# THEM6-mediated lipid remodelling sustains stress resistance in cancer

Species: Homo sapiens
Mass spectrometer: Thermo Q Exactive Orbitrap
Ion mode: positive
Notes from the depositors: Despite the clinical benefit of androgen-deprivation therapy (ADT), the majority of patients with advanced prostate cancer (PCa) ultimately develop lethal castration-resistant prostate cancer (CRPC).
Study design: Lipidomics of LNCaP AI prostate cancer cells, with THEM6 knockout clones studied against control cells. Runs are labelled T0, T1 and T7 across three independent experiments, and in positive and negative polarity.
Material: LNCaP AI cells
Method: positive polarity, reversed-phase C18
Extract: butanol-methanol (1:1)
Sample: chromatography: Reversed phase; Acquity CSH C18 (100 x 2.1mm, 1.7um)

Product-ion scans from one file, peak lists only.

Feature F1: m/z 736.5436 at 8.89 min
mz,intensity
74.0966,100
522.7614,8
540.7692,7
109.9859,5
231.2254,5
79.0849,4
118.9042,4

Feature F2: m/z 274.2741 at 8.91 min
mz,intensity
274.2740,100
91.3671,1
99.1028,1

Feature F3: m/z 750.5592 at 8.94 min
mz,intensity
88.1122,100

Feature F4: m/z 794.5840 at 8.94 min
mz,intensity
132.1385,100
750.0943,7
86.0966,6
259.2797,4

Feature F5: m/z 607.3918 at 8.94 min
mz,intensity
495.2646,100
551.3276,32
439.2016,13
511.7623,11
548.0871,10
152.0961,10
451.7717,9
237.7873,8
62.9173,8
56.9501,7

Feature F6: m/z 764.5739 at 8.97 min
mz,intensity
102.1278,100
60.0812,3
607.3902,2

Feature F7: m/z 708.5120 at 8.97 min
mz,intensity
607.3910,100
551.3290,81
663.4536,56
495.2652,49
663.3477,3
439.2064,2
390.4766,2
509.6664,2
549.6240,1
313.3572,1

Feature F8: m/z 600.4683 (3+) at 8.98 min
mz,intensity
404.8479,100
415.2523,41
386.8371,29
133.0855,18
177.1123,7
600.4677,6
1274.5065,5
1656.1976,5
1120.7334,4
284.8894,4

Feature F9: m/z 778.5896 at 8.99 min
mz,intensity
116.1434,100
74.0965,2

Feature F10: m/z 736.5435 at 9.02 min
mz,intensity
74.0966,100
522.7581,11
540.7683,4
551.3318,3
694.4678,3
621.5961,3
585.2405,3
363.9943,2
349.7034,2
316.3397,2

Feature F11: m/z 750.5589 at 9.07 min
mz,intensity
88.1122,100

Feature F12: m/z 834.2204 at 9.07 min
mz,intensity
534.9710,100
239.0956,86
149.0451,83
91.0574,61
73.0469,54
650.0150,52
221.0836,49
167.0567,44
140.8267,41

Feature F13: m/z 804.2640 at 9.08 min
mz,intensity
237.0795,100
202.1012,3
102.0785,3
152.9088,3
103.0749,3
84.0967,2
63.9673,2

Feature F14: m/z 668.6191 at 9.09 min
mz,intensity
283.2631,100
311.2929,83
668.6239,58
548.6529,7
499.6108,6
338.6663,6
178.8568,5

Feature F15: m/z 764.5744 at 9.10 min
mz,intensity
102.1279,100
60.0811,2

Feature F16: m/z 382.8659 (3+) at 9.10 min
mz,intensity
284.8891,100
164.9302,66
266.8785,43
262.9071,19
142.9482,7
244.8964,7
364.8543,5
346.8461,2
382.8658,2
327.0776,2

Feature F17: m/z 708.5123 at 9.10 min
mz,intensity
607.3918,100
551.3283,94
663.4545,64
495.2692,50
608.3922,3
251.8844,3
67.9690,2
200.9475,2
63.0091,2

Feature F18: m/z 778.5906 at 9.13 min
mz,intensity
116.1435,100
74.0966,2
620.1129,1
717.8516,1
138.0755,1
59.0498,1

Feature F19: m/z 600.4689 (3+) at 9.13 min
mz,intensity
404.8472,100
415.2535,32
386.8375,31
133.0856,18
600.4709,6
177.1119,6
404.8965,6
284.8875,5
1607.7875,5
1491.8518,4

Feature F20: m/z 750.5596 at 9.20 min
mz,intensity
88.1122,100

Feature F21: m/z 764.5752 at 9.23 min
mz,intensity
102.1279,100
60.0812,2
390.8477,1
403.0090,1
739.0860,1
145.8766,1
170.0916,1
79.9379,1
113.0833,1

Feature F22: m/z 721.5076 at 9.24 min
mz,intensity
59.0608,100
326.5370,4
64.3170,4
73.7173,3
71.9821,3
55.9239,3

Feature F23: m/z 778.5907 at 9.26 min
mz,intensity
116.1435,100
370.2155,3
332.0167,3
321.6736,3

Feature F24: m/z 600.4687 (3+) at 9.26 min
mz,intensity
404.8477,100
415.2538,37
386.8372,37
133.0862,26
177.1129,8
284.8897,6
600.4718,5
1045.3801,4
959.8480,4
402.1618,4

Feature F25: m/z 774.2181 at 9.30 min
mz,intensity
237.0793,100
311.0972,5
359.0290,3
299.0608,3
429.0879,3
355.0652,3
383.4121,2
56.0300,2
65.9911,2
68.0535,2

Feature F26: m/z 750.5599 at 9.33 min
mz,intensity
88.1122,100

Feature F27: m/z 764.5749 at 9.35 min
mz,intensity
102.1279,100
60.0810,2
561.1840,2
432.8817,2
177.0851,2
200.8206,2
58.0782,2
56.9824,2

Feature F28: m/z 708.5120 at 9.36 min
mz,intensity
607.3907,100
551.3312,73
495.2645,55
663.4492,44
439.2021,11
505.3779,10
117.0884,10
375.2533,9
591.3145,9
179.8289,9

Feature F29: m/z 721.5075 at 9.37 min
mz,intensity
59.0608,100
506.1154,7
611.2560,7
82.9018,6
375.3154,5
180.8586,5

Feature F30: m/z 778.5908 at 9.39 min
mz,intensity
116.1434,100
239.0775,5
264.7976,4
237.0791,3
122.8782,3
135.9416,3

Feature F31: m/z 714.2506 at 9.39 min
mz,intensity
237.0793,100
311.0981,5
237.1031,5
549.4382,3
498.1335,3
301.7574,2
153.9722,2
82.9008,2
95.0026,2

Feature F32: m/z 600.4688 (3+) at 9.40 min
mz,intensity
404.8474,100
415.2535,40
386.8376,24
133.0858,19
177.1119,13
600.4723,7
502.8268,6
1076.1776,4
284.8877,4
360.6954,3

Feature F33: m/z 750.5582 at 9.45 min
mz,intensity
88.1122,100

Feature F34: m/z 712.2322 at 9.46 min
mz,intensity
363.7769,100
240.9509,88
50.0666,74
55.0556,73

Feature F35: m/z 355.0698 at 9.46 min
mz,intensity
355.0697,100
285.0099,62
73.0470,56
103.0755,43
91.0575,27
274.9002,16
256.8889,9
267.0006,8
104.0787,3
268.9775,3

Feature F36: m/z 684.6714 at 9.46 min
mz,intensity
359.0283,100
429.0886,85
355.0698,67
341.0175,38
73.0468,35
239.0948,34
430.0891,25
225.0428,25
360.0285,22
221.0842,21

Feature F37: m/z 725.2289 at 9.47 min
mz,intensity
59.0607,100
69.9864,3
290.9194,3
116.0910,3
72.0839,3

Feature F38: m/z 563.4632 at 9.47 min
mz,intensity
563.4655,100
560.4479,11
322.7763,10
406.9302,10
385.8348,9
146.0471,8

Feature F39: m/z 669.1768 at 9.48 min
mz,intensity
283.2630,100
311.2950,51
539.6754,36
378.3804,32
462.5628,27
271.3112,26
96.9743,25
59.0492,25
172.0179,24
141.1159,24

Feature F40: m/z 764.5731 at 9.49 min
mz,intensity
102.1278,100
578.7767,3
464.8077,3
59.0495,2
87.9228,2
160.7954,2

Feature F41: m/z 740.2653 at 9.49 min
mz,intensity
74.0966,100
321.8642,5
245.9947,4
89.1104,3

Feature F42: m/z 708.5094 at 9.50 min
mz,intensity
607.3931,100
551.3315,76
663.4522,69
495.2651,42
291.7164,11
516.1981,11
104.9584,11
258.7733,10
408.9062,10

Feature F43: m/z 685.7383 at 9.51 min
mz,intensity
359.0285,100
430.0894,84
360.0287,80
429.0890,70
355.0699,66
431.0870,61
356.0704,57
73.0469,55
361.0262,46
239.0950,42

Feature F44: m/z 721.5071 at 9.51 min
mz,intensity
59.0607,100
632.6312,7
125.0142,7
329.3633,7
291.7629,7
112.9949,7
117.0292,6

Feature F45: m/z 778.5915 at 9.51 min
mz,intensity
116.1435,100
417.0451,5
722.0480,4
770.3162,4
354.3653,4
412.0533,4
171.9171,4

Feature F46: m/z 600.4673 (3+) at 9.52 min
mz,intensity
404.8477,100
386.8359,26
415.2543,26
133.0857,17
177.1122,6
284.8892,6
600.4679,5
368.8258,5
541.5385,4
1659.8071,3

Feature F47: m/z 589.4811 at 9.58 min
mz,intensity
589.4800,100
541.4893,8
99.8282,7
348.6493,7
179.3957,6
312.7783,6
83.8148,6
133.6440,6
265.4659,6
61.4931,6

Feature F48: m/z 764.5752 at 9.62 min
mz,intensity
102.1279,100
563.4928,3
257.7089,3
595.0391,3
314.2578,3
191.9447,3
216.8112,2
70.8860,2

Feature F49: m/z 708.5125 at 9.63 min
mz,intensity
551.3273,100
607.3922,88
663.4517,54
495.2662,46
151.1712,13
617.6893,13
542.4579,13
120.8870,11
223.2703,10
146.1551,10

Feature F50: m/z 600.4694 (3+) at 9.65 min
mz,intensity
404.8473,100
415.2542,33
386.8362,26
133.0860,19
600.4716,6
284.8887,5
177.1121,5
1599.3041,4
368.8258,4
383.3173,3

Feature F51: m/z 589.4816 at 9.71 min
mz,intensity
589.4832,100
298.0946,7
94.9183,5
94.9692,4

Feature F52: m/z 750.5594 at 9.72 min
mz,intensity
88.1122,100
645.0225,1
167.8433,1
556.4498,1
359.6843,1
558.3052,1
182.8376,1
316.1639,1
621.3173,1

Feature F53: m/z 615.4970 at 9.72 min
mz,intensity
615.4966,100
541.1901,8
482.6893,7
218.0051,7
181.1109,6
85.8978,5
52.0609,4

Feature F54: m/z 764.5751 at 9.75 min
mz,intensity
102.1280,100
455.3268,4
584.3386,3
344.3585,3
99.9642,3
75.0241,3

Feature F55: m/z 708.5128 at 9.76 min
mz,intensity
607.3923,100
551.3264,61
663.4502,44
495.2641,18
82.9083,9

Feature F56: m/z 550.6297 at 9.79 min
mz,intensity
550.6290,100

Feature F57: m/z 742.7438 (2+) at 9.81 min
mz,intensity
528.7782,100
546.7904,90
510.7673,27
546.8728,6
626.7610,5
448.8102,5
223.0641,4
540.7709,4
608.7457,4
426.8268,4

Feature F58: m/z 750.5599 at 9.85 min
mz,intensity
88.1122,100
565.8476,1
136.9690,1
299.0484,1

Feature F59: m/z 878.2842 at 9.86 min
mz,intensity
237.0793,100
311.0985,5
237.0555,4
163.0607,3
411.6753,2
526.0237,2
95.8644,2
287.7190,2
356.1171,2
109.0067,2

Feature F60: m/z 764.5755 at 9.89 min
mz,intensity
102.1278,100
111.1006,3
60.0809,3
235.1867,3
